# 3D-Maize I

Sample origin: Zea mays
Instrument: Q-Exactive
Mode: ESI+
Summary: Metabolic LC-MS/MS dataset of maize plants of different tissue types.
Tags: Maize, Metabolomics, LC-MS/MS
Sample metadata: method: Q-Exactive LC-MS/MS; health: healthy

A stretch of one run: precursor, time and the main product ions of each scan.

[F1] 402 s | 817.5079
591.4955=100
592.4991=42
353.2665=17
579.2945=12
354.2751=4

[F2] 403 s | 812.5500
313.2735=100
551.5015=29
314.2775=23
552.5165=12
109.1027=11
95.0870=11
85.1027=9
83.0868=8
81.0710=8
239.2399=8

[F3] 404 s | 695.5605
349.1984=100
350.2023=23
695.5555=22
387.2581=8
349.1587=5

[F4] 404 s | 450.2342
155.0703=100
433.2067=69
434.2107=22
217.1107=20
173.0834=19
111.0457=12
315.1965=10
389.1882=10
156.0758=8

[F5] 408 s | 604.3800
177.1272=100
263.1642=55
207.1017=45
87.0445=32
178.1337=20
163.0764=12
121.0660=9
178.1194=6
552.5959=5
85.0771=4
82.0083=4

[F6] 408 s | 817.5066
591.4957=100
592.4992=40
353.2660=17
579.2910=10

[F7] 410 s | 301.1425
113.0600=100
301.1420=52
239.2042=25
90.9778=15
184.9826=9
162.9993=8
148.9836=7
219.1757=6
95.0866=6
81.0710=6

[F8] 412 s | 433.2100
155.0702=100
433.2060=38
162.9980=29
173.0806=23
111.0456=16
217.1107=14
156.0757=11
389.1840=9
90.9780=6
87.0452=6
83.0504=5
230.9886=5
129.0565=4

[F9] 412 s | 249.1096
161.0841=100
137.0842=99
249.1107=90
87.0452=48
91.9277=43
110.0723=39
81.0708=39
179.0937=32
111.0924=22
92.8602=20

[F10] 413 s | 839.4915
839.4916=100
583.2518=59
329.0277=19
584.2524=17
301.2175=9
270.9897=8
226.9533=4
198.9677=2

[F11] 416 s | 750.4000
709.3795=100
710.3829=60
711.3793=57
693.3511=15
694.3652=9
695.3671=8

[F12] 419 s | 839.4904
839.4918=100
583.2521=68
329.0277=19
584.2563=18
270.9857=16
301.2164=8
585.2579=3
226.9544=3
